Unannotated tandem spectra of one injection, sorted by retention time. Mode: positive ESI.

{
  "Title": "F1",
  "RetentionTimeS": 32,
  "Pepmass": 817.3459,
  "MZ": [763.316, 672.289, 671.287, 653.276, 561.216, 552.235, 543.216, 469.210, 468.210, 466.198, 465.197, 452.190, 451.186, 450.199, 434.174, 433.173, 432.191, 415.162, 350.140, 349.152, 304.122, 303.129, 262.119, 245.093, 221.115, 217.097, 207.098, 204.087, 202.080, 189.088, 186.077, 168.065, 138.055, 126.055, 120.082, 84.044],
  "RelativeIntensity": [9, 21, 100, 10, 10, 8, 14, 12, 63, 7, 29, 8, 32, 25, 8, 17, 10, 7, 9, 30, 14, 9, 55, 17, 12, 7, 31, 71, 7, 17, 12, 15, 14, 42, 33, 8]
}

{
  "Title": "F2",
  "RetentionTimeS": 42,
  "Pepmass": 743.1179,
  "MZ": [623.034, 622.029, 122.098, 105.072],
  "RelativeIntensity": [14, 100, 17, 21]
}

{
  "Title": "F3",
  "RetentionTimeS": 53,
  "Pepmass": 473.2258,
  "MZ": [322.138, 224.076, 223.072, 213.088, 195.077, 161.070, 132.104, 116.071],
  "RelativeIntensity": [5, 21, 100, 6, 42, 7, 8, 16]
}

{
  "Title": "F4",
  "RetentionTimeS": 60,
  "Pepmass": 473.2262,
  "MZ": [322.141, 294.146, 224.076, 223.072, 196.082, 195.077, 116.070],
  "RelativeIntensity": [7, 14, 12, 100, 5, 45, 6]
}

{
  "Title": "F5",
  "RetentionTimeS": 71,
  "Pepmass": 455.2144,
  "MZ": [294.142, 225.076, 224.077, 223.072, 196.081, 195.078, 129.102, 116.072],
  "RelativeIntensity": [5, 5, 8, 100, 8, 64, 5, 10]
}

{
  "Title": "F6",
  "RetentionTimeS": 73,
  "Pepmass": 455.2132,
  "MZ": [322.141, 224.073, 223.071, 213.087, 196.081, 195.078, 179.083, 161.069, 116.072],
  "RelativeIntensity": [13, 19, 100, 4, 8, 59, 5, 8, 14]
}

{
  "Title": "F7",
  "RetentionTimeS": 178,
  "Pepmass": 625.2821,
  "MZ": [623.032, 622.029, 558.018, 540.006, 477.992],
  "RelativeIntensity": [26, 100, 6, 14, 6]
}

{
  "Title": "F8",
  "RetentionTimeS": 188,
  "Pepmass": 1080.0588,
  "MZ": [1080.054, 1074.069, 366.140, 286.176, 204.087, 188.109, 187.108, 186.079, 168.066, 159.091, 138.057, 70.066],
  "RelativeIntensity": [13, 4, 7, 5, 7, 6, 100, 5, 4, 14, 6, 6]
}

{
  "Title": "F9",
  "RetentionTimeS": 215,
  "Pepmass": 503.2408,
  "MZ": [503.238, 445.171, 444.168, 374.164, 342.136, 319.152, 318.171, 301.080, 235.157, 234.145, 181.047, 148.005, 144.104, 84.046],
  "RelativeIntensity": [56, 8, 40, 8, 10, 25, 9, 9, 6, 13, 5, 100, 9, 5]
}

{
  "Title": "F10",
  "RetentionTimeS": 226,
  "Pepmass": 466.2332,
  "MZ": [466.233, 346.181, 345.175, 344.174, 343.169, 343.015, 286.162, 285.160, 271.144, 180.103, 156.079, 136.075],
  "RelativeIntensity": [10, 4, 21, 100, 20, 4, 4, 23, 5, 6, 6, 4]
}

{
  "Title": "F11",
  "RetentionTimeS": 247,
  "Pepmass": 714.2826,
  "MZ": [714.282, 700.319, 699.324, 698.319, 573.306, 554.236, 553.233, 552.229, 551.207, 538.264, 537.269, 536.263, 535.222, 534.227, 519.262, 518.253, 478.259, 412.258, 411.253, 183.152],
  "RelativeIntensity": [100, 1, 4, 8, 2, 2, 3, 9, 1, 1, 1, 6, 1, 1, 1, 1, 1, 1, 1, 1]
}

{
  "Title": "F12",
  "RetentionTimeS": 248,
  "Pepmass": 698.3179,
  "MZ": [698.316, 575.312, 574.303, 573.303, 538.271, 537.270, 536.263, 520.258, 519.259, 518.257, 500.242, 480.270, 479.270, 478.266, 462.269, 412.257, 411.252, 393.236, 335.238, 148.004],
  "RelativeIntensity": [89, 4, 17, 59, 5, 28, 100, 8, 7, 32, 16, 6, 7, 6, 4, 16, 54, 9, 9, 23]
}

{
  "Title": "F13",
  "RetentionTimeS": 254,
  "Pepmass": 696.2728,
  "MZ": [696.272, 680.303, 576.234, 555.293, 536.227, 535.222, 534.221, 519.256, 518.255, 516.215, 500.242, 479.257, 478.263, 183.149, 148.006],
  "RelativeIntensity": [100, 2, 1, 1, 2, 5, 19, 2, 8, 1, 2, 1, 1, 1, 2]
}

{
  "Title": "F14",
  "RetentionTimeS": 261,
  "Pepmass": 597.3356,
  "MZ": [597.336, 595.031, 518.224, 486.262, 473.321, 472.322, 464.279, 435.312, 409.181, 381.277, 363.040, 361.002, 356.973, 283.141, 271.057, 267.170, 163.147, 148.005, 127.039],
  "RelativeIntensity": [100, 9, 4, 5, 13, 16, 10, 10, 5, 4, 4, 5, 4, 5, 8, 4, 4, 4, 12]
}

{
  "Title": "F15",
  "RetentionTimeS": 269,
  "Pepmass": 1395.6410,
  "MZ": [615.395, 597.383, 458.370, 457.368, 440.363, 439.357, 421.346, 290.097, 289.092, 271.082, 229.072, 170.052, 169.050, 163.061, 141.018, 127.039, 109.030],
  "RelativeIntensity": [6, 4, 6, 15, 9, 20, 14, 12, 100, 6, 35, 7, 63, 9, 4, 12, 21]
}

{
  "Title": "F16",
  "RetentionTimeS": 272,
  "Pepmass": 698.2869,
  "MZ": [698.289, 578.246, 539.238, 538.202, 537.236, 536.240, 536.188, 519.234, 518.227, 440.362, 229.071, 175.147, 169.051, 127.041, 81.037],
  "RelativeIntensity": [100, 1, 1, 1, 3, 9, 2, 2, 5, 1, 1, 1, 1, 3, 1]
}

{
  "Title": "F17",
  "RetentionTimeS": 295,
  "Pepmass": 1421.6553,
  "MZ": [615.391, 458.367, 457.368, 440.357, 439.358, 421.347, 332.105, 331.103, 271.081, 211.061, 170.054, 169.051, 141.020, 129.056, 127.039, 109.030],
  "RelativeIntensity": [5, 6, 19, 9, 26, 15, 10, 61, 22, 8, 7, 100, 5, 5, 7, 26]
}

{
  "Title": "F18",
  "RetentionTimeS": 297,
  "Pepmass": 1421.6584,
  "MZ": [458.367, 457.364, 439.359, 422.349, 421.350, 332.107, 331.102, 272.085, 271.080, 211.065, 169.051, 149.134, 127.039, 109.030],
  "RelativeIntensity": [7, 16, 18, 4, 7, 11, 45, 4, 16, 11, 100, 4, 6, 27]
}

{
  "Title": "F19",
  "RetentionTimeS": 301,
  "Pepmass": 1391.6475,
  "MZ": [458.366, 457.367, 440.364, 439.355, 422.349, 421.346, 331.101, 271.083, 211.058, 173.091, 170.056, 169.051, 147.067, 141.021, 139.042, 129.057, 127.038, 109.029],
  "RelativeIntensity": [8, 32, 9, 19, 8, 14, 53, 22, 11, 5, 8, 100, 8, 6, 5, 6, 8, 25]
}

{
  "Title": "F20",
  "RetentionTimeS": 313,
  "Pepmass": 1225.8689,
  "MZ": [818.585, 817.582, 799.572, 391.285, 374.278, 373.275, 356.268, 355.264],
  "RelativeIntensity": [10, 19, 7, 7, 26, 100, 16, 65]
}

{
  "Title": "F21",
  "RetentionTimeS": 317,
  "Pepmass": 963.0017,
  "MZ": [890.463, 889.978, 889.469, 853.425, 836.417, 835.412, 808.448, 733.817, 733.308, 720.927, 720.425, 660.284, 651.786, 645.796, 541.106, 523.098, 508.136, 507.132, 501.248, 500.751, 500.247, 491.744, 491.241, 481.091, 442.379, 441.374, 424.370, 423.363, 203.183, 191.179, 189.162, 149.135, 147.065, 129.055, 111.044, 85.031],
  "RelativeIntensity": [9, 14, 18, 20, 12, 17, 10, 11, 17, 13, 9, 22, 9, 10, 23, 17, 24, 100, 11, 26, 47, 36, 37, 20, 19, 42, 19, 53, 13, 10, 12, 10, 38, 60, 9, 28]
}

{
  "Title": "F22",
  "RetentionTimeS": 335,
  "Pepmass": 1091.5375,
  "MZ": [1091.538, 981.463, 964.464, 944.987, 835.430, 815.375, 671.312, 554.754, 508.142, 507.133, 489.122, 445.146, 424.371, 423.364, 405.354, 335.224, 331.098, 269.238, 201.167, 147.067, 145.051, 129.053, 127.038, 101.023],
  "RelativeIntensity": [100, 1, 2, 1, 1, 1, 1, 1, 3, 13, 2, 1, 1, 3, 2, 1, 2, 2, 2, 2, 6, 4, 2, 1]
}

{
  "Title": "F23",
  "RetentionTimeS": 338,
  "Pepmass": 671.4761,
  "MZ": [671.478, 391.237, 375.230, 374.231, 373.227, 356.216, 355.216],
  "RelativeIntensity": [8, 6, 5, 21, 100, 7, 36]
}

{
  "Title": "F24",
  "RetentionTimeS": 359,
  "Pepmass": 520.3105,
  "MZ": [518.328, 500.311, 184.075, 104.108, 86.098],
  "RelativeIntensity": [12, 5, 100, 30, 8]
}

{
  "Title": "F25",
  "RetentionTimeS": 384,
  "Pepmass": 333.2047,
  "MZ": [333.203, 318.181, 317.179, 261.102, 243.089, 225.082, 195.071, 153.023, 149.062, 124.993, 110.974],
  "RelativeIntensity": [20, 14, 100, 46, 55, 39, 11, 6, 8, 7, 11]
}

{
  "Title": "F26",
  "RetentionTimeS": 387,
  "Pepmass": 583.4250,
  "MZ": [583.418, 558.018, 348.217, 347.210, 330.201, 329.200, 327.180, 315.179, 312.199, 311.190, 309.176, 294.181, 293.179],
  "RelativeIntensity": [18, 8, 11, 59, 13, 100, 6, 5, 13, 97, 6, 8, 32]
}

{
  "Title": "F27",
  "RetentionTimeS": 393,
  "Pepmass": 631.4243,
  "MZ": [354.204, 353.199, 337.108, 336.193, 335.190, 333.166, 319.180, 318.186, 317.179],
  "RelativeIntensity": [14, 75, 5, 24, 100, 6, 5, 6, 66]
}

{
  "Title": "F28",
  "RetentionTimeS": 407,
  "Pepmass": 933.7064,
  "MZ": [637.463, 636.459, 635.457, 632.433, 631.427, 373.230, 356.219, 355.217, 343.223, 339.193, 338.211, 337.206],
  "RelativeIntensity": [9, 38, 98, 5, 9, 9, 18, 100, 9, 9, 8, 53]
}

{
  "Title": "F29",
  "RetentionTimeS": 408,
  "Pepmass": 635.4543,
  "MZ": [635.451, 373.227, 356.218, 355.216, 353.179, 351.181, 343.221, 341.209, 339.176, 338.206, 337.205, 335.172, 319.196, 261.099, 243.091, 225.082],
  "RelativeIntensity": [10, 7, 31, 99, 13, 4, 7, 4, 5, 21, 100, 18, 9, 5, 8, 15]
}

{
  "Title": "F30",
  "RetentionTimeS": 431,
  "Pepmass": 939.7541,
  "MZ": [641.482, 640.492, 639.486, 376.246, 375.245, 358.236, 357.231, 345.237, 340.225, 339.222, 323.262],
  "RelativeIntensity": [10, 34, 100, 5, 19, 5, 41, 14, 5, 12, 7]
}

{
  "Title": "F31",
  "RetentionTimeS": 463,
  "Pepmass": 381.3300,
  "MZ": [381.329, 365.298, 363.319, 347.291, 345.273, 145.045, 131.028, 129.049, 127.033, 123.117, 113.017, 111.039],
  "RelativeIntensity": [100, 13, 20, 5, 4, 27, 7, 29, 8, 4, 7, 12]
}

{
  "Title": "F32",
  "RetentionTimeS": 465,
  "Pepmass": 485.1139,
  "MZ": [485.111, 301.061, 282.044, 225.044],
  "RelativeIntensity": [100, 5, 5, 8]
}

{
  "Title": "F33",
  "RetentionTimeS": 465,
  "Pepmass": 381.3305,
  "MZ": [381.329, 365.312, 364.323, 363.322, 347.289, 145.044, 131.029, 129.048, 127.032, 111.038, 95.007],
  "RelativeIntensity": [100, 4, 6, 10, 6, 11, 3, 16, 5, 9, 4]
}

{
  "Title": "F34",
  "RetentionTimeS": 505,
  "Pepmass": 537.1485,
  "MZ": [373.088, 372.103, 371.102, 363.176, 359.033, 357.069, 356.073, 355.071, 311.295, 303.023, 301.060, 300.066, 299.061, 287.009, 286.012, 285.011, 283.035, 282.051, 281.050, 268.979, 268.003, 267.000, 256.270, 227.041, 226.044, 225.043, 224.066, 223.065, 208.035, 207.033, 167.054, 91.060, 73.050],
  "RelativeIntensity": [6, 7, 15, 6, 8, 24, 38, 100, 4, 7, 10, 17, 44, 17, 15, 63, 5, 6, 23, 7, 12, 43, 7, 6, 11, 38, 11, 44, 6, 11, 7, 5, 18]
}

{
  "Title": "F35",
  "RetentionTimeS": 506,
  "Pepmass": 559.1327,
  "MZ": [559.132, 373.099, 358.073, 357.068, 356.073, 355.068, 311.297, 301.060, 300.065, 299.061, 287.009, 286.011, 285.010, 283.055, 281.055, 269.000, 267.997, 227.039, 225.063, 224.064, 223.065],
  "RelativeIntensity": [100, 1, 3, 7, 3, 3, 2, 3, 3, 2, 3, 2, 1, 1, 2, 2, 2, 2, 4, 1, 5]
}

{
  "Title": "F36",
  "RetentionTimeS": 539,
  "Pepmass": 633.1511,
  "MZ": [633.152, 431.089, 430.091, 374.100, 373.099, 372.101, 371.095, 361.026, 360.032, 359.067, 359.031, 358.072, 357.069, 356.071, 355.070, 343.017, 301.063, 300.060, 299.061, 287.008, 286.009, 285.012, 283.050, 282.051, 281.055, 268.998, 268.000, 227.045, 226.060, 225.067, 225.045, 224.066, 223.064, 184.890, 151.046, 73.046],
  "RelativeIntensity": [100, 1, 1, 2, 5, 2, 1, 3, 2, 1, 2, 5, 13, 7, 8, 2, 6, 3, 5, 5, 4, 6, 3, 1, 2, 2, 2, 1, 1, 4, 4, 4, 8, 2, 1, 1]
}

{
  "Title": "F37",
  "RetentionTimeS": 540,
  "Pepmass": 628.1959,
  "MZ": [429.095, 372.104, 371.102, 360.028, 359.029, 358.071, 357.069, 356.072, 355.071, 341.017, 301.058, 300.064, 299.062, 298.084, 297.082, 286.012, 285.011, 283.049, 281.053, 268.000, 267.001, 225.043, 224.066, 223.065, 207.033, 167.056, 91.059, 73.047],
  "RelativeIntensity": [8, 5, 15, 6, 20, 7, 17, 28, 100, 11, 6, 17, 40, 4, 7, 9, 33, 4, 22, 5, 21, 25, 9, 44, 5, 4, 4, 6]
}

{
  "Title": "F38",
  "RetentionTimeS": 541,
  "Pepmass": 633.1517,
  "MZ": [633.150, 373.103, 360.029, 359.034, 358.063, 357.067, 356.072, 355.074, 343.022, 299.067, 287.011, 285.010, 283.264, 224.064, 223.063, 208.034],
  "RelativeIntensity": [100, 4, 5, 3, 6, 19, 10, 10, 3, 4, 5, 9, 7, 4, 6, 4]
}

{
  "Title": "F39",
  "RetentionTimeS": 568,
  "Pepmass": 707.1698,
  "MZ": [707.170, 447.128, 432.088, 431.088, 373.094, 372.102, 371.101, 362.030, 361.025, 360.026, 359.068, 359.029, 358.064, 357.070, 356.071, 355.069, 343.016, 342.022, 341.019, 301.060, 300.074, 299.060, 287.007, 286.011, 285.013, 283.048, 282.057, 281.052, 268.998, 268.001, 226.048, 225.047, 224.065, 223.067, 151.040, 149.044],
  "RelativeIntensity": [100, 1, 1, 3, 2, 1, 1, 1, 5, 1, 1, 2, 2, 9, 4, 6, 2, 1, 1, 2, 1, 3, 2, 1, 3, 1, 1, 2, 1, 1, 1, 3, 2, 3, 1, 1]
}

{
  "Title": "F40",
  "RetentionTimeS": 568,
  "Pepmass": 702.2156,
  "MZ": [445.121, 431.084, 430.090, 429.089, 373.086, 372.102, 371.102, 361.031, 360.030, 359.028, 358.069, 357.068, 356.072, 355.070, 343.016, 342.019, 341.019, 301.063, 300.063, 299.061, 298.083, 297.084, 287.007, 286.011, 285.012, 282.052, 281.053, 267.001, 225.045, 224.066, 223.065, 207.034, 167.054, 149.047, 73.050],
  "RelativeIntensity": [8, 7, 10, 26, 6, 13, 25, 10, 12, 50, 4, 18, 39, 100, 7, 4, 19, 9, 8, 32, 6, 9, 6, 4, 34, 7, 24, 14, 19, 9, 29, 7, 6, 9, 6]
}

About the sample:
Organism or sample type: Acinonyx jubatus
Instrument: maXis
Dataset: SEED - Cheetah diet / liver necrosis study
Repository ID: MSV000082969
